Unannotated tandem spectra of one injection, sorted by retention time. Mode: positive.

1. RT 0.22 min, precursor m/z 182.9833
84.958 5
97.970 6
98.976 6
116.989 10
126.974 24
134.998 25
136.001 11
144.984 22
153.009 41
155.009 7
162.994 100
163.995 18
164.991 22
181.002 10

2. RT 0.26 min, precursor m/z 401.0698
143.019 17
155.019 25
161.030 27
167.020 15
173.029 48
185.029 50
186.030 11
197.029 17
203.040 29
215.040 16
221.050 10
227.040 13
239.017 23
239.060 12
241.016 12
245.050 100
246.052 23
247.049 13
257.026 33
259.022 17
263.061 38
275.060 32

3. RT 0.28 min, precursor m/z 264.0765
84.959 7
97.028 9
98.976 9
119.020 15
127.039 8
128.984 8
131.018 13
134.996 7
143.019 23
145.033 11
149.027 9
155.019 50
156.019 7
161.028 19
173.029 100
174.031 16
175.035 9
185.029 19
190.989 7
203.040 14
218.983 14
245.050 31

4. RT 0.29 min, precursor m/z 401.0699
143.019 17
145.034 10
155.018 20
161.030 26
173.029 44
185.030 48
197.031 12
203.040 26
215.039 14
221.051 13
227.040 12
239.015 19
239.061 13
241.013 12
245.050 100
246.051 20
247.051 15
257.028 32
258.030 10
259.023 14
263.061 39
275.061 30

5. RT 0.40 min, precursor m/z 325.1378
85.031 8
133.070 5
143.017 5
145.076 100
146.080 12
159.001 6
161.028 8
163.086 68
164.091 6
188.001 5
325.139 53

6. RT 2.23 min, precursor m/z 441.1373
163.034 6
255.021 5
273.028 18
441.139 100

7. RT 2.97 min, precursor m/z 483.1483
140.069 3
147.048 3
163.039 3
327.079 3
481.134 24
483.147 100

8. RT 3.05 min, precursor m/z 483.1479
147.046 3
152.070 5
163.039 8
481.135 14
483.148 100

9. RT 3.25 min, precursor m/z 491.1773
145.029 19
147.043 16
149.057 3
152.069 3
163.039 10
177.055 100
178.058 13
195.066 2
291.086 3
309.094 2
321.099 7
325.134 2
339.103 5

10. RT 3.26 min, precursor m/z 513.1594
163.039 9
177.054 9
337.106 16
429.215 5
511.142 11
513.158 100

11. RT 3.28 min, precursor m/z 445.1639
109.067 6
121.029 6
145.028 8
145.077 80
147.044 100
148.044 7
163.036 18
163.089 7
177.008 6
177.053 24
237.031 7
250.056 4
259.074 7
291.085 4
299.087 6
323.069 5
325.062 5
335.057 4
339.076 5
341.080 7
353.053 5
387.165 5

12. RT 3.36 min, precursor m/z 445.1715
119.050 4
145.026 2
147.044 100
148.047 11
163.037 21
165.052 5
177.052 2
234.991 2
259.081 3
291.086 4
309.098 2
387.162 2
443.183 2
443.234 2

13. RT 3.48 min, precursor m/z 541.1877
140.070 5
163.038 21
165.083 7
295.060 5
541.191 100

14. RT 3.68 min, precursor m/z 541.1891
135.041 3
139.039 4
145.032 2
163.039 33
164.043 3
164.072 8
181.053 4
189.089 3
219.103 11
249.056 3
251.072 5
267.062 6
269.079 3
279.070 3
289.051 2
295.059 11
297.075 3
313.072 3
323.056 4
353.120 4
387.097 5
541.189 100

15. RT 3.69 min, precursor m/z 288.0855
121.025 52
135.044 21
147.042 33
151.074 22
153.018 100
165.021 77
185.057 22
213.058 24
241.021 21
241.052 28
258.055 25
259.062 24

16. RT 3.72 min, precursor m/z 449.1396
121.030 1
135.043 2
139.040 1
145.031 1
147.040 2
153.017 25
161.060 1
163.040 38
164.042 3
171.031 2
179.033 4
187.038 1
287.056 18
288.060 3
289.027 4
289.070 100
290.076 15
365.081 2
449.143 15

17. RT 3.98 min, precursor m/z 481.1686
127.039 3
135.046 2
145.027 5
147.045 3
154.090 2
163.040 47
164.042 4
177.057 2
215.049 3
229.071 2
287.052 4
302.041 6
303.048 12
304.054 3
307.083 4
317.068 37
318.072 7
319.078 2
349.131 3
440.131 1
479.251 2
481.167 100

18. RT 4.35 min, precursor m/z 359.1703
93.034 2
117.033 6
135.043 19
137.060 2
139.038 9
145.029 17
147.045 2
163.039 100
164.041 8
177.050 3
181.051 6

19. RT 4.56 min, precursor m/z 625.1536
163.038 1
177.055 8
178.058 1
246.051 3
287.055 31
288.059 5
331.953 1
393.970 2
413.978 2
415.973 1
455.988 2
475.994 3
477.990 5
540.006 11
541.009 2
558.017 4
622.029 100
623.032 20

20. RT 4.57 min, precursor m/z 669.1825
119.050 2
127.041 2
147.044 100
148.047 10
163.038 19
165.055 6
177.055 3
181.050 2
219.101 2
231.063 1
277.069 2
287.061 2
289.048 2
291.087 12
292.091 2
307.083 2
309.096 10
310.102 1
337.103 1
621.971 2
622.028 22
623.031 2

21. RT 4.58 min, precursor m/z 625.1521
163.039 2
177.055 5
246.052 4
287.055 24
288.058 4
331.952 2
393.972 2
413.977 2
415.973 2
455.988 2
475.994 3
477.991 5
540.007 12
541.008 2
558.017 4
622.029 100
623.032 20

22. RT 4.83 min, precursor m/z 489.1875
122.060 9
136.074 7
147.116 5
148.077 6
161.134 6
172.039 20
187.149 8
189.165 6
190.049 27
201.166 7
203.178 11
204.066 25
218.081 100
219.084 17
237.030 7
279.038 21
321.048 9
339.142 6
353.150 9
363.057 9
381.069 16
457.159 6

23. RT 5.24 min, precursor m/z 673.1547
135.045 6
137.020 3
145.030 5
163.038 100
164.043 13
267.066 4
268.073 6
269.081 4
285.076 9
286.081 4
295.058 6
313.072 8
331.085 3
337.107 18
337.160 5
338.107 3
447.112 3
493.111 22
494.118 6
520.207 10
521.217 3
522.223 4

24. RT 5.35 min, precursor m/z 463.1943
119.083 5
163.037 5
203.048 9
245.064 25
246.065 7
261.034 5
271.043 11
287.056 98
288.057 17
289.015 8
289.053 100
290.055 23
303.049 14
377.192 10
419.206 36
420.207 8
463.194 100

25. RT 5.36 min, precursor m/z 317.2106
81.032 4
105.033 40
128.059 4
133.102 4
143.085 10
147.081 5
149.060 100
150.062 9
163.037 6
169.100 4
170.106 4
195.114 3
197.130 5
215.139 4

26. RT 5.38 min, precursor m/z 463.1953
105.071 6
119.085 8
133.102 16
175.147 28
245.061 13
287.054 86
288.054 14
289.053 100
290.054 9
303.051 7
419.202 8
420.210 5
463.194 38

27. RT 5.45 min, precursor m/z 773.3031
351.098 11
371.125 5
383.125 8
456.153 6
486.172 6
518.189 7
534.221 4
578.213 14
579.216 6
590.183 4
606.242 13
607.251 10
619.214 11
620.219 4
622.202 19
623.209 8
650.234 24
651.242 100
652.246 36
653.247 9
695.232 8
727.267 5

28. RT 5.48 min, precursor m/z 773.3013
163.039 6
351.097 14
371.125 9
383.127 15
456.150 8
486.169 8
518.196 9
578.215 16
579.216 7
590.181 9
606.242 10
607.251 17
609.253 6
619.213 10
621.226 6
622.202 34
623.203 12
650.236 32
651.240 100
652.243 37
653.250 12
695.233 9

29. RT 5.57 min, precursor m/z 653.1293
163.040 7
180.043 2
266.060 3
267.068 2
293.047 9
294.053 23
295.058 22
296.056 5
311.055 10
312.063 37
313.064 9
314.068 3
337.105 100
338.111 20
339.114 3
456.087 2
473.081 5
491.098 8
492.104 14
493.098 4
533.211 2

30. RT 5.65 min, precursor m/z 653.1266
163.038 8
173.023 3
180.042 6
266.060 3
283.063 3
293.042 3
294.050 12
295.060 14
296.063 5
311.054 12
312.064 49
313.068 7
337.105 100
338.110 15
341.171 2
455.081 3
473.083 6
491.096 18
492.105 45
493.110 10
653.135 3

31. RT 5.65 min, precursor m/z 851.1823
135.044 5
139.039 8
163.039 59
164.040 8
180.041 4
181.049 16
293.048 13
294.051 28
295.061 16
311.055 9
312.062 53
313.068 11
455.076 16
473.091 21
474.093 7
491.097 55
492.104 100
493.109 29
494.106 5
653.126 74
654.133 30
655.134 7

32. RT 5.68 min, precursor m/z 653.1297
163.040 12
180.040 9
266.059 4
267.064 6
283.062 3
293.049 7
294.054 17
295.058 17
296.062 4
311.055 13
312.064 63
313.065 12
337.106 100
338.109 19
339.107 3
371.080 4
473.086 5
474.094 3
491.098 22
492.106 45
493.107 14
625.227 3

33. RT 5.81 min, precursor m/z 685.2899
136.075 4
337.105 4
355.151 3
355.191 4
428.164 3
430.174 3
456.156 5
458.173 8
474.165 4
484.156 7
502.170 6
530.194 40
531.198 30
532.202 7
535.197 4
562.218 100
563.222 43
564.230 13
565.231 5
607.219 12
608.216 7
622.029 4

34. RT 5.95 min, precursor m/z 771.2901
526.159 3
544.177 5
563.224 3
572.199 13
573.212 4
588.143 3
604.230 27
605.236 7
616.127 3
616.200 13
617.201 18
618.200 7
648.218 100
649.219 45
650.225 12
651.230 3
693.220 6
694.224 5

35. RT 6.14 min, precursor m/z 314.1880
105.034 40
105.071 4
119.087 4
133.102 6
145.102 5
149.060 100
150.065 12
157.101 5
197.130 6
218.148 7
224.149 12
233.155 18
242.161 8

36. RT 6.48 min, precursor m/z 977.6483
301.216 2
341.209 100
342.212 21
343.214 3
359.219 19
360.223 4
382.234 1
656.419 1
656.922 1
659.428 15
660.431 7
661.434 1

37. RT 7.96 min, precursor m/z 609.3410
287.054 3
609.340 100

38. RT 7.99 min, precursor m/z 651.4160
109.102 6
155.107 4
184.074 9
229.143 19
301.213 5
335.264 9
337.104 100
338.110 22
369.243 8
373.182 4
633.395 17
634.405 7
651.410 5

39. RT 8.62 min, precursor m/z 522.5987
522.482 3
522.597 100

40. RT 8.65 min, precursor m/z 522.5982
270.312 3
522.596 100

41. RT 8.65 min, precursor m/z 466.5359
287.055 13
288.063 9
289.063 5
303.047 4
466.536 100

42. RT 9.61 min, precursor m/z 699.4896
95.086 4
105.071 5
131.085 7
155.010 5
183.041 6
239.239 7
261.222 3
263.240 6
313.274 9
355.302 9
384.327 100
385.329 27
401.351 51
402.357 14
573.487 22
574.486 13
575.505 60
576.507 23
577.516 4
599.501 3
665.599 38
666.602 17

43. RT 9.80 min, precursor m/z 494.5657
362.199 3
494.566 100

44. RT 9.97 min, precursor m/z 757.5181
184.072 89
185.077 5
337.173 5
447.298 4
563.375 4
573.485 5
574.492 6
575.507 9
629.437 10
629.554 8
630.442 5
630.563 5
737.493 4
755.445 22
757.517 100

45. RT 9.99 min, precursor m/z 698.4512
93.070 3
95.085 6
109.098 5
123.118 4
135.119 4
161.131 4
183.041 12
239.237 11
261.218 6
263.240 4
313.273 12
337.273 7
573.487 54
574.491 22
575.504 100
576.504 28
577.509 7
597.487 5
598.490 4
599.509 4
675.440 4
698.451 58

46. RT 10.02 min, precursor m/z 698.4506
95.086 9
109.102 7
121.099 6
123.116 4
148.994 5
183.042 18
239.238 10
261.222 5
262.255 8
263.236 10
313.274 17
337.273 11
573.487 71
574.491 28
575.502 100
576.508 35
577.517 9
597.492 12
598.493 5
599.506 6
675.451 6
698.452 52

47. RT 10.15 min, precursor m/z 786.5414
117.090 2
135.112 2
137.062 3
175.133 2
184.073 100
185.077 6
249.182 3
277.183 12
278.179 2
337.163 2
389.257 2
447.300 2
505.338 4
599.502 10
600.503 2
602.517 2
603.535 3
604.538 3
611.431 9
612.434 6
657.494 3
786.541 65

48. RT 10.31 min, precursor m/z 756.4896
148.998 2
184.073 20
261.217 3
313.274 5
335.151 3
335.258 5
337.103 4
337.167 5
339.162 5
417.244 3
475.286 7
533.331 5
573.491 5
575.507 6
628.536 3
629.547 8
630.547 4
707.453 3
733.488 4
733.992 4
753.535 3
756.491 100

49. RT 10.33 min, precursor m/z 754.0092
87.042 13
148.997 100
184.073 21
200.120 7
203.128 8
313.278 8
337.109 9
337.173 7
399.247 7
417.244 8
467.249 9
533.333 11
579.534 12
580.548 9
603.536 35
604.540 22
625.514 54
626.520 45
627.524 9
629.546 16
733.995 8
751.524 81

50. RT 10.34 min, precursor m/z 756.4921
148.997 3
183.040 2
184.074 12
261.215 2
337.163 5
339.166 2
417.244 4
475.289 3
573.492 3
575.497 4
591.374 3
626.526 2
627.509 3
627.555 3
629.554 7
631.567 2
707.457 2
733.486 4
733.982 4
734.490 3
753.532 3
756.492 100

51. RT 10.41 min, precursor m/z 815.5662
117.091 4
175.133 4
184.074 87
185.077 9
215.142 4
337.103 13
447.291 4
505.332 4
564.384 3
575.511 5
621.421 3
629.546 3
631.565 13
632.574 3
686.623 3
815.560 100

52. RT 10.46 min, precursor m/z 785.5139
87.045 3
184.073 62
185.075 4
337.165 5
337.273 2
338.174 2
417.245 4
475.293 4
533.328 3
599.504 5
600.515 4
601.511 3
603.531 6
612.431 3
649.416 3
707.454 3
762.522 3
763.521 3
783.044 3
785.513 100

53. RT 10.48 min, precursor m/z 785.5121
157.123 2
175.133 2
184.073 45
185.080 2
200.122 2
203.128 2
335.145 2
339.165 2
341.202 2
417.247 2
475.287 5
533.332 2
591.373 3
599.505 7
603.539 4
649.417 2
707.467 2
762.500 4
763.003 3
763.504 2
765.483 3
785.512 100

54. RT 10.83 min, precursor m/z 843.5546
87.044 4
99.076 2
229.143 2
337.101 3
359.208 2
417.252 4
475.287 4
533.331 6
534.336 2
591.370 4
592.376 3
649.415 5
650.424 2
707.458 3
765.492 3
766.495 2
775.531 2
821.063 3
823.537 3
841.063 2
841.567 2
843.556 100

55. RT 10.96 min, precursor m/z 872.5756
87.046 4
117.096 2
157.122 2
200.120 5
203.131 2
258.163 2
417.252 2
475.286 6
533.330 8
591.369 3
649.416 6
707.457 7
708.469 2
765.500 5
766.496 2
823.529 2
849.569 2
850.082 2
869.408 2
870.101 3
870.598 4
872.576 100

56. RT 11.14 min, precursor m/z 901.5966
117.091 2
157.121 3
200.122 4
341.191 2
417.243 6
418.250 2
475.288 6
533.325 5
591.365 4
649.410 4
651.428 2
707.470 6
765.504 6
824.527 2
873.070 2
879.085 2
881.578 2
882.585 2
899.101 2
899.634 2
901.597 100

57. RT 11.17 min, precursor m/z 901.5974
87.046 2
99.079 3
157.122 4
200.119 3
258.162 2
417.243 4
475.296 2
533.334 4
591.375 3
592.374 3
649.417 5
650.410 2
707.455 4
708.459 2
765.492 3
766.500 2
823.542 5
824.541 3
878.596 2
899.121 3
899.615 4
901.597 100

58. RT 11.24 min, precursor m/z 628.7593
563.380 7
621.426 4
628.759 100

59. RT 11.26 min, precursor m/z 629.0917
389.247 8
447.295 4
505.333 4
627.502 4
629.092 100

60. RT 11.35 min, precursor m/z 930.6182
87.043 4
99.081 3
117.091 2
200.120 3
359.205 2
417.249 5
475.289 5
531.309 2
533.327 4
591.368 5
649.409 6
707.452 4
765.506 2
766.495 2
823.538 2
824.540 2
881.594 2
928.137 2
928.640 4
930.617 100

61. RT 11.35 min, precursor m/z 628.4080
613.412 10
625.036 17
625.305 18
625.380 11
626.297 9
628.410 100

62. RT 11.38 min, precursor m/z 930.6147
117.091 3
200.120 4
359.204 3
475.297 5
533.330 4
534.346 3
591.379 3
649.414 4
707.461 3
765.499 4
823.540 5
928.142 3
928.637 6
930.618 100

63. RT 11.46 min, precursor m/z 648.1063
331.205 5
337.104 100
338.109 15
438.288 5
648.108 94

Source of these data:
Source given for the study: food metagenome
Mass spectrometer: maXis
Sample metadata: food category: food_source_plant; material: Sage; setting: solid material, frozen; extract: ethanol-water (19:1); method: C18 reverse phase UHPLC, ESI positive, Bruker maXis impact HD
Dataset: GFOP - Food - Beverage - Data set 1
